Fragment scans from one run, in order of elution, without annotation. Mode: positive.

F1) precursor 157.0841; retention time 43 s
157.082 100
148.026 5
143.015 5
140.082 7
137.017 7
133.977 12
128.080 5
126.948 7
125.005 11
97.067 7

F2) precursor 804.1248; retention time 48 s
684.030 9
643.989 12
635.053 5
622.042 8
616.040 5
601.250 5
474.845 9
353.061 6
343.980 5
297.038 6
225.074 7
185.123 13
184.103 10
183.100 100

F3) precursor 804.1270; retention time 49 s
743.802 4
644.005 15
643.226 5
595.382 4
581.529 5
532.980 4
488.928 4
460.893 5
415.972 4
281.009 6
185.046 6
184.100 11
183.099 100
181.088 5

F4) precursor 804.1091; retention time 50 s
645.030 5
644.016 23
634.467 7
623.637 5
606.926 6
543.351 9
503.059 5
482.917 5
470.539 6
419.041 6
295.069 6
185.102 6
183.098 100
181.089 15

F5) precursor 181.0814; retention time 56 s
181.082 100
159.977 4
159.955 4
157.972 3
142.999 10
141.959 12
131.973 4
124.119 7
113.959 6

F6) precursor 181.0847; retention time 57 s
181.085 100
179.058 9
176.956 7
170.963 8
159.970 20
157.971 7
157.953 5
153.024 7
141.955 7
125.937 7
116.990 5
108.958 9
102.971 5
97.969 7

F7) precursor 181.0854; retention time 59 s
181.082 100
173.012 5
168.057 4
158.971 6
155.104 5
153.008 5
141.958 7
129.972 8
123.040 4

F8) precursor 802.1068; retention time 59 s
674.329 7
645.003 15
644.018 19
642.427 9
622.025 11
576.496 9
551.563 10
475.989 7
444.869 7
424.400 11
184.098 22
183.099 72
182.087 35
181.084 100

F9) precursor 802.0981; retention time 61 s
743.047 7
734.794 6
665.798 6
655.216 5
644.018 26
636.411 5
589.957 7
512.108 5
433.044 7
385.022 5
232.973 5
183.099 59
181.083 100
179.042 5

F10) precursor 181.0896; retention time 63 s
178.023 81
167.018 100
165.088 66
148.983 53
141.967 75
114.931 50
101.024 69
84.960 66

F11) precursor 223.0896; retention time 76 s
218.009 65
213.031 89
205.021 54
204.999 68
200.977 62
198.959 57
172.064 97
167.926 65
165.091 57
144.062 57
134.987 65
95.050 100

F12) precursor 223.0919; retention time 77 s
223.094 100
213.030 5
208.024 8
205.123 5
200.953 4
191.097 5
181.014 6
173.988 5
165.081 4
153.023 4
135.042 7
134.010 8
107.088 6
91.054 7

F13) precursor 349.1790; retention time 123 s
347.150 55
304.079 48
300.911 36
289.054 40
278.070 40
225.015 40
206.053 38
204.867 48
186.086 100
185.081 100
171.027 31
154.064 91
153.055 47
132.080 38

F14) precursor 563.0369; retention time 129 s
490.485 5
488.979 4
345.032 5
345.008 5
311.027 7
295.009 11
294.015 21
293.216 4
293.013 100
271.045 4
231.096 5
214.895 4
157.025 4
156.012 3

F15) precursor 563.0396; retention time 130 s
385.165 7
363.004 4
344.984 3
337.113 3
311.026 11
297.142 3
296.043 3
296.013 3
295.013 10
294.020 12
293.063 5
293.013 100
271.034 9
156.006 3

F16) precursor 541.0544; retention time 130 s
503.520 5
368.903 5
363.012 7
273.019 11
272.036 10
271.146 4
271.031 100
269.137 4
209.126 5
208.130 4
206.939 4
162.030 5
156.013 55
116.030 5

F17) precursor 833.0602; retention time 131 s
667.959 5
569.909 4
565.016 4
564.072 4
563.030 18
562.135 4
559.221 4
463.774 5
311.032 6
295.004 8
294.011 12
293.014 100
271.018 4
156.010 9

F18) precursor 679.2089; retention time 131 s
597.015 11
565.583 7
551.034 7
412.201 10
411.185 12
410.188 9
409.182 100
358.065 8
325.906 9
298.001 10
293.021 10
247.170 8
210.082 8
124.020 14

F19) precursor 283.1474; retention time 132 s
267.144 47
265.140 100
265.002 57
237.107 45
231.054 49
230.044 47
223.129 63
219.011 37
209.042 55
164.073 47
163.990 45
147.943 47
108.047 57
99.045 39

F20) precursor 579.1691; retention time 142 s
579.169 100
577.230 8
577.182 12
490.945 8
489.147 9
433.093 8
387.118 12
383.121 7
338.023 7
299.117 9
296.176 9
279.140 10
258.012 9
141.041 8

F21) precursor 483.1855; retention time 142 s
483.185 100
480.169 9
474.528 7
439.095 6
428.448 5
383.091 8
373.675 6
372.159 5
351.159 5
331.956 6
292.279 5
282.921 5
282.025 5
238.083 5

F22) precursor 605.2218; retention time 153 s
605.223 100
603.217 3
602.208 10
521.188 3
507.184 2
498.113 4
495.148 4
481.056 3
444.157 3
434.088 3
359.096 3
320.097 5
309.116 3
249.114 5

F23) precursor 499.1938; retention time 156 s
499.196 100
402.094 3
389.116 3
366.167 3
348.006 3
327.090 3
315.068 3
309.133 4
283.050 3
279.145 3
213.999 4
181.047 3
159.080 3
85.032 3

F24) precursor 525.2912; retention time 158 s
525.287 100
497.183 4
412.008 4
383.051 7
361.172 5
349.975 5
289.081 5
222.000 5
220.122 4
219.103 8
217.041 6
182.051 8
181.051 12
174.057 4

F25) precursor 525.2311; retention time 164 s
525.233 100
523.283 8
522.218 10
455.546 6
445.130 6
444.870 5
441.531 5
327.039 5
277.102 5
271.119 8
267.172 6
260.154 5
247.109 6
203.054 5

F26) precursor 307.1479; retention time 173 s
307.151 100
305.188 9
305.119 10
295.028 6
289.146 13
275.080 6
240.107 7
237.034 6
217.071 7
208.060 17
207.049 7
193.044 7
177.072 6
93.073 8

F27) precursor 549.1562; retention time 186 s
549.161 100
547.146 6
534.133 4
518.121 4
463.135 5
463.002 4
392.026 5
369.033 4
347.186 4
325.172 5
307.154 5
289.036 3
229.075 4
220.038 4

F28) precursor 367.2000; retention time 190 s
365.199 100
365.169 36
365.086 30
358.152 26
349.091 23
309.163 28
293.138 25
205.120 32
201.029 37
193.153 27
188.972 22
181.122 27
161.068 30
123.045 22

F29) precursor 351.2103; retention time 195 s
351.212 100
349.200 27
349.170 14
348.007 9
333.203 9
322.100 10
293.139 19
291.086 9
262.042 9
235.094 18
217.036 8
204.089 10
173.079 8
130.046 9

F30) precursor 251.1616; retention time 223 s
251.165 100
240.898 7
238.972 8
228.087 11
224.004 8
217.195 7
216.106 12
204.091 9
203.078 8
199.107 8
189.055 9
166.991 9
154.977 12
136.055 8

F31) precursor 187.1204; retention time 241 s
187.122 100
183.028 8
181.950 5
178.032 9
177.006 4
167.988 5
159.113 6
144.998 8
94.036 12

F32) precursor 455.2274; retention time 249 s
455.227 100
453.288 10
453.253 9
432.531 10
428.236 10
422.980 10
394.710 10
375.063 11
319.072 10
284.894 12
237.073 9
233.182 10
211.093 11
199.094 12

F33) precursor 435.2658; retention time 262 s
433.316 51
433.219 100
426.920 65
375.328 71
366.691 51
342.986 61
308.832 51
296.081 61
279.989 55
267.010 65
251.166 59
241.196 82
127.071 67
98.066 49

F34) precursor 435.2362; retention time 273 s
435.234 100
433.251 19
428.234 10
419.890 12
399.028 10
361.089 12
360.817 10
335.655 11
332.969 10
330.005 10
312.127 10
285.062 11
240.968 8
223.105 9

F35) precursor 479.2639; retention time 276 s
479.263 100
477.295 17
477.266 15
455.974 13
431.178 15
423.238 9
419.159 9
413.043 9
351.959 10
304.104 15
222.980 12
196.065 11
154.969 9
154.049 9

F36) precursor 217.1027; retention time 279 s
217.104 100
207.017 7
195.000 7
191.083 6
189.078 9
185.105 11
184.955 7
183.052 7
147.050 9

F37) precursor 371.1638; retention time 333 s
371.164 100
369.309 14
369.277 13
366.200 14
358.009 33
350.012 17
349.001 16
347.068 23
336.107 14
304.097 20
265.222 15
228.132 17
143.037 11
95.086 15

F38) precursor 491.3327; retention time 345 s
491.336 93
489.351 14
469.749 9
460.200 16
443.194 25
442.201 44
437.186 37
422.183 9
421.170 14
419.178 100
401.166 56
383.148 15
313.955 13
277.007 10

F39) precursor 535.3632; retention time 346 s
535.361 100
533.359 7
532.193 4
476.152 5
465.154 5
437.082 6
383.175 6
350.051 5
335.059 6
281.091 5
251.112 5
193.061 4
133.075 5
110.974 6

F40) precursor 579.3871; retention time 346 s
579.386 100
577.409 7
577.371 6
577.310 6
559.286 5
537.948 5
531.126 7
470.747 5
430.993 5
402.258 5
373.253 5
371.161 7
347.180 5
223.098 5

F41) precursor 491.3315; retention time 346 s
491.334 100
489.284 10
454.688 8
443.203 6
442.190 13
438.188 8
437.189 27
424.180 7
420.177 10
419.177 63
403.160 6
402.175 6
401.165 14
240.979 6

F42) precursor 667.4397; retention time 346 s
667.441 100
665.339 10
664.386 8
628.712 6
624.013 6
613.885 8
589.012 6
440.274 6
339.159 7
328.095 7
250.952 6
213.041 5
184.074 5
133.099 6

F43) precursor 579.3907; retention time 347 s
579.383 100
577.391 14
577.326 6
557.301 5
553.125 7
501.804 4
385.075 6
377.319 5
365.137 5
348.912 7
318.123 5
285.067 4
274.954 6
105.069 4

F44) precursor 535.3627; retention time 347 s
535.362 100
533.273 7
532.791 7
523.815 12
488.574 10
485.667 7
419.169 9
389.252 8
368.664 9
350.103 9
333.180 10
199.056 7
149.049 8
81.070 8

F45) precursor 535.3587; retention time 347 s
535.359 100
533.361 11
533.332 12
494.331 5
473.283 6
471.178 6
387.157 5
332.872 6
328.027 6
325.164 6
289.174 5
227.087 5
186.082 6
75.044 5

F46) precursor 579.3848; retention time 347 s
579.388 100
577.396 11
560.308 5
515.773 7
466.253 5
445.023 8
307.086 6
296.098 6
259.082 6
256.260 6
237.241 6
221.072 5
142.107 6
133.067 5

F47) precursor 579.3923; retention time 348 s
579.390 100
577.388 5
577.288 6
550.202 6
547.028 5
533.215 7
521.373 6
452.763 6
436.963 6
415.266 5
337.005 5
200.151 6
179.090 6
113.101 5

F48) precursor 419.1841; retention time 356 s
419.183 100
415.183 13
407.676 7
390.677 8
379.073 9
375.157 8
277.004 9
242.098 8
233.992 10
198.970 8
195.071 8
178.898 7
114.104 10
97.109 9

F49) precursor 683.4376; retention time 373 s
683.429 100
680.056 8
637.739 10
620.142 9
517.047 10
490.090 9
475.201 9
403.184 8
385.183 23
357.198 9
273.125 10
184.067 17
125.104 11
79.055 10

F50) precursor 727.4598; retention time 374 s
727.460 100
723.459 9
689.435 9
671.429 7
606.289 12
429.034 7
426.770 10
415.204 9
341.252 9
336.092 7
276.160 9
259.169 10
219.127 8
217.107 10

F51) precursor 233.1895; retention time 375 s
233.191 100
222.110 7
214.954 5
210.126 8
210.034 7
208.044 5
195.103 9
190.994 8
188.092 6
186.103 6
124.089 5
93.999 10
84.962 6
74.975 6

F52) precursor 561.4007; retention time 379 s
561.396 100
559.313 6
448.011 6
447.910 6
445.106 7
414.331 7
364.170 6
226.172 5
216.053 6
209.076 6
184.072 5
181.100 6
126.074 6
119.085 5

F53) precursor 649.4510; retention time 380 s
649.444 100
622.042 7
558.787 8
528.154 7
500.532 7
450.009 8
447.891 10
434.325 7
335.197 9
214.131 8
194.072 7
184.073 7
155.014 9
87.046 10

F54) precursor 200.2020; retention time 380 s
200.201 100
188.015 11
174.097 5
85.101 7

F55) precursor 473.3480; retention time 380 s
473.345 100
471.336 11
458.324 8
456.317 8
383.288 8
375.235 8
364.112 9
362.989 8
362.175 9
327.184 9
325.286 9
257.103 8
231.210 8
169.111 9

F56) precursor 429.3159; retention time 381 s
429.320 100
427.375 9
427.303 25
398.699 11
371.218 10
355.218 11
301.109 9
296.309 8
259.224 8
249.149 8
247.116 8
229.166 11
194.987 10
95.085 14

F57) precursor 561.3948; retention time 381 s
561.390 100
559.440 6
557.272 6
523.152 6
462.028 6
432.096 8
377.251 6
366.207 5
324.271 5
299.167 5
212.925 6
187.100 6
163.151 9
159.084 5

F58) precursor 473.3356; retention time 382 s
473.341 100
437.343 12
424.483 7
397.147 8
301.141 7
296.039 7
294.260 8
273.109 7
238.145 10
227.151 9
224.977 8
203.107 7
131.048 7
103.041 7

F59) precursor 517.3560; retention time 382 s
514.290 64
461.288 74
448.223 79
447.043 90
411.181 69
258.995 90
258.120 74
247.033 59
234.155 100
187.072 62
176.158 69
133.080 72
104.110 92
80.947 64

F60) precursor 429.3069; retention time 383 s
414.310 83
411.373 86
367.228 61
366.325 64
365.156 61
356.916 75
355.212 67
280.165 75
271.915 100
267.019 69
266.202 100
229.199 69
174.016 89
135.044 92

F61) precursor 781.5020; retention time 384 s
781.504 100
768.952 8
754.039 7
742.408 13
670.984 7
609.343 7
570.054 6
541.542 9
432.175 8
364.223 6
251.933 7
245.146 6
232.041 6
89.058 7

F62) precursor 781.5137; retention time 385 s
781.506 100
777.474 8
741.109 8
734.325 10
609.852 8
596.513 10
570.758 7
536.102 9
439.126 8
435.223 8
304.159 8
281.961 8
171.062 7
161.100 10

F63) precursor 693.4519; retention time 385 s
693.452 100
691.029 9
672.525 11
670.305 9
482.336 8
414.161 9
355.216 11
336.149 9
243.090 8
229.120 10
184.073 77
177.118 12
155.071 8
113.035 9

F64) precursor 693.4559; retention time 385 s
693.454 100
691.508 9
682.736 7
678.193 7
624.008 7
588.061 8
539.630 8
465.270 8
413.174 7
341.196 9
244.972 9
185.076 12
184.075 14
184.049 8

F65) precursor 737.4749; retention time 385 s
733.437 71
692.302 82
644.667 91
629.247 74
600.361 100
562.315 100
535.002 71
400.329 82
393.186 71
331.102 88
289.178 74
227.149 94
223.249 68
83.086 82

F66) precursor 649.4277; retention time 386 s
649.433 100
647.424 50
646.410 14
627.894 8
607.550 7
590.257 5
560.361 7
530.315 6
527.757 7
263.019 5
246.081 5
232.902 6
231.120 7
143.036 8

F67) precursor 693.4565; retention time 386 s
693.454 100
606.189 7
594.295 8
473.983 8
445.123 7
428.488 10
397.225 11
395.157 8
357.212 7
341.001 7
315.049 7
306.948 9
214.887 8
184.076 20

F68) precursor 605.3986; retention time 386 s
603.386 100
548.180 56
442.100 54
419.234 60
415.280 48
344.883 52
309.165 48
304.915 60
300.129 58
231.138 48
229.201 50
220.949 76
196.981 66
175.132 50

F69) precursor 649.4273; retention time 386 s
649.434 100
647.472 6
647.405 18
569.325 6
505.328 8
483.199 6
435.277 6
400.186 7
359.201 7
284.971 8
276.034 9
184.067 7
133.968 7
123.038 7

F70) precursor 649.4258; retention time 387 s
649.423 100
647.418 18
647.277 6
631.483 6
630.435 5
630.053 5
464.536 6
453.477 7
394.211 6
350.236 5
317.202 5
264.265 5
184.074 5
161.102 6

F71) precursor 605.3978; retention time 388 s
605.403 100
603.378 9
570.943 4
524.541 8
493.202 4
424.300 5
411.330 5
383.000 7
341.032 4
309.126 4
279.183 7
190.118 6
177.111 7
154.894 5

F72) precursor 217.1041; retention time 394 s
217.106 100
189.111 7
175.014 10
153.935 6
151.937 6
149.936 5
134.959 7
126.071 5

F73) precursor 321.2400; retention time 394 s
321.242 100
319.224 13
304.231 7
302.898 6
296.677 5
296.093 6
293.070 7
289.153 13
284.214 8
269.224 5
262.106 6
217.000 5
151.100 5
89.059 5

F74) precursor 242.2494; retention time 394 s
242.250 100
185.984 10
88.079 7
80.950 8

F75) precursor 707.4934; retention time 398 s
707.495 100
679.537 8
645.020 10
644.007 9
626.195 8
579.305 7
420.079 10
397.220 11
357.229 7
265.077 7
261.236 7
184.983 9
184.072 11
165.128 10

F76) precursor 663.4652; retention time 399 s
663.469 100
660.473 6
546.062 6
509.427 7
503.382 7
483.293 7
444.534 9
413.982 6
365.193 7
291.188 6
219.100 6
184.072 8
183.100 6
146.110 6

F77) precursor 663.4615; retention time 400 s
663.465 100
629.008 6
593.294 6
578.464 6
489.202 11
483.251 6
464.170 7
429.182 7
397.181 8
390.241 8
368.231 6
354.891 6
271.076 10
86.097 8

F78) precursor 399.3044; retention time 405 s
399.308 100
377.180 5
376.219 6
358.200 5
355.319 5
352.274 4
287.145 10
271.246 4
215.137 4
212.978 7
212.915 5
183.126 6
175.029 4
133.101 6

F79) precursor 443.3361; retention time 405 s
443.339 100
425.378 14
397.225 9
316.279 6
259.192 6
191.179 11
184.179 6
177.161 9
173.097 10
161.134 6
159.116 9
146.105 7
142.965 7
95.050 6

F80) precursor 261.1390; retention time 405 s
234.139 83
226.945 100
225.075 88
214.116 75

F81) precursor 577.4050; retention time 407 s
575.389 15
574.827 13
554.132 8
472.255 10
419.237 7
413.378 6
398.345 22
397.348 100
396.845 7
394.226 8
360.124 7
274.191 7
223.137 7
145.097 8

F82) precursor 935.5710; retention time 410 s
935.569 100
869.550 5
843.610 3
772.772 5
666.383 3
521.382 3
520.324 4
486.363 4
475.334 3
437.252 3
420.229 3
418.094 3
283.176 5
131.048 4

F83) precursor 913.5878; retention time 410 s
913.593 100
911.948 7
911.649 5
911.487 7
867.979 6
855.172 6
747.811 6
603.033 6
465.310 9
346.120 7
339.223 6
338.811 6
335.130 6
252.149 5

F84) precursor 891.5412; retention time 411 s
891.544 100
888.556 4
874.455 4
848.456 4
827.035 5
769.757 4
754.256 4
622.026 6
505.272 5
399.326 4
337.200 4
173.095 4
145.068 5
107.053 4

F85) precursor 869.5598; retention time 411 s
869.563 100
855.474 5
834.968 7
690.372 5
654.603 5
625.251 5
575.668 4
541.239 4
488.884 5
372.313 4
350.262 4
225.127 9
199.132 6
139.089 6

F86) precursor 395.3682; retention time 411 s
395.369 100
334.947 7
243.196 7
191.184 7
173.136 11
170.078 9
135.116 9
133.101 14
131.085 8
117.070 13
105.070 9
95.086 7
83.086 7
81.070 12

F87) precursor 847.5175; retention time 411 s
847.519 100
845.654 3
844.559 3
843.547 3
833.456 3
771.119 6
615.437 5
479.309 3
478.328 4
377.275 4
335.159 3
331.170 4
318.164 4
184.073 4

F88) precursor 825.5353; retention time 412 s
825.535 100
790.543 4
740.545 4
659.110 3
589.201 4
503.319 3
499.315 5
451.215 3
436.246 3
354.221 5
345.001 3
252.911 5
143.097 6
133.103 6

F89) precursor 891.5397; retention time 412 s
891.549 100
889.549 10
888.578 9
728.336 8
622.039 15
493.323 11
475.290 12
444.988 7
340.152 6
338.943 7
329.188 7
291.192 7
287.135 8
270.314 7

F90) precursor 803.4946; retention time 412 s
803.492 100
751.623 3
603.641 2
495.334 3
491.927 3
467.205 2
411.737 3
411.266 3
396.375 2
372.114 3
359.223 3
248.172 2
219.124 3
89.052 3

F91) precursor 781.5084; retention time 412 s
781.506 100
778.632 5
777.984 4
762.358 3
644.232 3
413.220 3
354.215 3
350.229 3
273.114 3
188.066 3
187.111 4
165.096 3
133.099 3
107.051 3
